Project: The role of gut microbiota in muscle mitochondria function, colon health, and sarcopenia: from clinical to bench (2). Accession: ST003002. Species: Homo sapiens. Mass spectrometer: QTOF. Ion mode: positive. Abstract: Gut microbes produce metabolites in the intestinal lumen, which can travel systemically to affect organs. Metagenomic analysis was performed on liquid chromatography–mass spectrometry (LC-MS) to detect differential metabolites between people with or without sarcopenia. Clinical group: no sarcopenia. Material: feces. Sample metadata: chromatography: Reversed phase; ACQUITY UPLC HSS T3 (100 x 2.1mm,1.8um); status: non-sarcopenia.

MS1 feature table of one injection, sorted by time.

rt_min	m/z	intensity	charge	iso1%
1.84	196.952	2.7e2	-	-
1.85	211.107	9.0e2	-	-
1.85	285.144	6.7e2	-	-
1.85	200.022	5.1e2	-	-
1.85	249.085	4.9e2	-	-
1.85	227.139	4.4e2	-	-
1.85	199.107	3.7e2	-	-
1.86	188.128	8.4e2	-	-
1.86	182.081	3.4e2	-	-
1.87	247.164	7.5e2	-	-
1.87	175.028	7.4e2	-	-
1.87	254.103	5.9e2	-	-
1.87	168.063	4.8e2	-	-
1.87	235.080	6.2e2	-	-
1.87	110.035	5.1e2	-	-
1.87	283.126	4.7e2	-	-
1.87	210.113	4.3e2	-	-
1.87	74.060	3.7e2	-	-
1.87	197.128	3.6e2	-	-
1.88	151.062	5.5e2	-	-
1.88	256.120	5.3e2	-	-
1.88	127.050	5.1e2	-	-
1.88	191.023	5.0e2	-	-
1.88	185.081	3.7e2	-	-
1.88	197.080	3.5e2	-	-
1.88	309.180	3.0e2	-	-
1.88	347.193	2.9e2	-	-
1.88	289.175	2.5e2	-	-
1.89	349.150	1.0e3	-	-
1.89	151.087	9.0e2	-	-
1.89	191.080	7.6e2	-	-
1.89	304.186	6.4e2	-	-
1.89	111.984	5.4e2	-	-
1.89	139.076	5.3e2	-	-
1.89	241.165	5.2e2	-	-
1.89	239.052	5.2e2	-	-
1.89	235.107	3.3e2	-	-
1.89	159.970	2.8e2	-	-
1.90	133.076	1.1e3	-	-
1.90	171.966	6.9e2	-	-
1.90	299.123	4.0e2	-	-
1.90	267.097	3.3e2	-	-
1.91	125.025	9.2e2	-	-
1.91	249.126	7.5e2	-	-
1.91	240.132	3.3e2	-	-
1.91	331.197	5.3e2	-	-
1.91	226.118	4.4e2	-	-
1.91	393.172	3.7e2	-	-
1.91	115.953	3.5e2	-	-
1.91	153.091	3.2e2	-	-
1.91	247.110	3.1e2	-	-
1.92	229.155	9.9e2	-	-
1.92	279.135	9.5e2	-	-
1.92	244.104	9.3e2	-	-
1.92	363.141	5.0e2	-	-
1.92	143.019	4.7e2	-	-
1.92	136.076	4.3e2	-	-
1.92	289.939	3.9e2	-	-
1.92	209.101	3.8e2	-	-
1.93	266.149	6.2e2	-	-
1.93	266.107	5.2e2	-	-
1.93	127.074	2.9e2	-	-
1.93	87.044	2.7e2	-	-
1.94	290.171	8.8e2	-	-
1.94	238.118	6.0e2	-	-
1.94	91.015	3.8e2	-	-
1.94	277.125	3.3e2	-	-
1.95	227.139	7.5e2	-	-
1.95	192.102	7.1e2	-	-
1.95	263.100	3.1e2	-	-
1.95	271.136	2.6e2	-	-
1.95	113.060	2.4e2	-	-
1.96	390.653	6.9e2	2	37
1.96	211.118	5.9e2	-	-
1.96	215.212	3.6e2	-	-
1.96	237.123	1.2e3	-	-
1.96	187.064	1.1e3	-	-
1.96	180.101	9.0e2	-	-
1.96	200.034	5.3e2	-	-
1.96	81.033	3.5e2	-	-
1.96	69.516	3.4e2	-	-
1.96	308.197	3.1e2	-	-
1.96	91.055	3.0e2	-	-
1.96	209.129	2.8e2	-	-
1.97	99.980	9.2e2	-	-
1.97	274.175	7.2e2	-	-
1.97	237.098	6.7e2	-	-
1.97	112.991	6.3e2	-	-
1.97	198.044	5.4e2	-	-
1.97	144.066	3.8e2	-	-
1.97	252.124	3.6e2	-	-
1.97	187.976	3.5e2	-	-
1.97	780.294	3.5e2	-	-
1.98	184.108	7.6e2	-	-
1.98	217.155	5.8e2	-	-
1.98	53.020	5.7e2	-	-
1.98	235.106	5.0e2	-	-
1.98	199.144	4.8e2	-	-
1.98	94.041	3.9e2	-	-
1.98	272.160	3.4e2	-	-
1.99	69.995	7.4e2	-	-
1.99	169.084	7.4e2	-	-
1.99	239.138	5.8e2	-	-
1.99	100.944	3.8e2	-	-
1.99	341.122	3.7e2	-	-
1.99	132.958	3.7e2	-	-
2.00	317.181	5.6e2	-	-
2.00	194.104	4.9e2	-	-
2.00	254.150	3.8e2	-	-
2.00	158.082	3.7e2	-	-
2.00	200.023	3.6e2	-	-
2.00	247.129	3.5e2	-	-
2.00	241.070	3.1e2	-	-
2.00	128.951	2.5e2	-	-
2.01	142.123	3.8e2	-	-
2.01	180.063	3.8e2	-	-
2.01	282.144	5.5e2	-	-
2.01	156.978	4.2e2	-	-
2.01	98.061	3.5e2	-	-
2.01	257.148	3.4e2	-	-
2.02	253.152	6.1e2	-	-
2.02	272.937	3.5e2	-	-
2.03	211.107	8.4e2	-	-
2.03	156.066	3.8e2	-	-
2.03	101.060	3.3e2	-	-
2.04	142.087	7.3e2	-	-
2.04	223.107	4.6e2	-	-
2.04	223.144	4.0e2	-	-
2.04	332.217	3.6e2	-	-
2.04	197.128	3.3e2	-	-
2.04	347.191	2.8e2	-	-
2.04	161.011	2.6e2	-	-
2.05	208.097	8.4e2	-	-
2.05	332.182	3.9e2	-	-
2.06	196.097	7.7e2	-	-
2.06	359.265	7.5e2	-	-
2.06	245.149	6.8e2	-	-
2.06	267.132	4.8e2	-	-
2.06	227.175	4.2e2	-	-
2.06	210.087	3.6e2	-	-
2.06	184.097	3.6e2	-	-
2.06	375.187	2.9e2	-	-
2.06	308.197	1.3e3	-	-
2.06	293.186	1.2e3	1	30
2.06	258.069	7.9e2	-	-
2.06	185.165	7.3e2	-	-
2.06	202.107	6.6e2	-	-
2.06	222.076	5.1e2	-	-
2.06	90.056	4.2e2	-	-
2.06	216.123	3.3e2	-	-
2.06	101.008	3.0e2	-	-
2.06	113.060	2.9e2	-	-
2.07	128.107	4.6e2	-	-
2.08	299.171	8.7e2	-	-
2.08	354.152	7.7e2	-	-
2.08	269.185	5.1e2	-	-
2.08	263.101	4.1e2	-	-
2.09	391.207	6.3e2	-	-
2.09	254.140	4.9e2	-	-
2.09	144.102	4.5e2	-	-
2.09	166.050	4.5e2	-	-
2.09	206.139	4.2e2	-	-
2.09	215.139	3.6e2	-	-
2.09	348.175	3.6e2	-	-
2.09	200.092	3.1e2	-	-
2.10	253.117	7.3e2	-	-
2.10	234.124	4.8e2	-	-
2.11	204.069	1.2e3	-	-
2.11	452.176	4.9e2	-	-
2.11	68.995	8.3e2	-	-
2.11	259.165	6.8e2	-	-
2.11	159.993	4.3e2	-	-
2.11	295.165	4.3e2	-	-
2.11	69.516	3.8e2	-	-
2.12	312.202	7.9e2	-	-
2.12	345.213	6.3e2	-	-
2.13	254.102	1.2e3	-	-
2.13	319.134	9.2e2	-	-
2.13	302.207	6.0e2	-	-
2.13	122.964	5.7e2	-	-
2.13	127.075	4.1e2	-	-
2.13	290.170	3.4e2	-	-
2.13	203.140	3.3e2	-	-
2.13	137.061	3.3e2	-	-
2.13	200.023	3.1e2	-	-
2.14	214.107	1.3e3	-	-
2.14	232.117	5.6e2	-	-
2.14	140.071	5.0e2	-	-
2.14	238.144	4.8e2	-	-
2.14	273.144	4.2e2	-	-
2.14	139.075	3.7e2	-	-
2.14	247.129	3.7e2	-	-
2.14	61.527	3.1e2	-	-
2.14	363.191	2.9e2	-	-
2.15	127.039	1.4e3	-	-
2.15	306.118	9.9e2	-	-
2.15	228.134	8.2e2	-	-
2.15	85.029	6.9e2	-	-
2.15	327.047	6.5e2	-	-
2.15	253.072	4.4e2	-	-
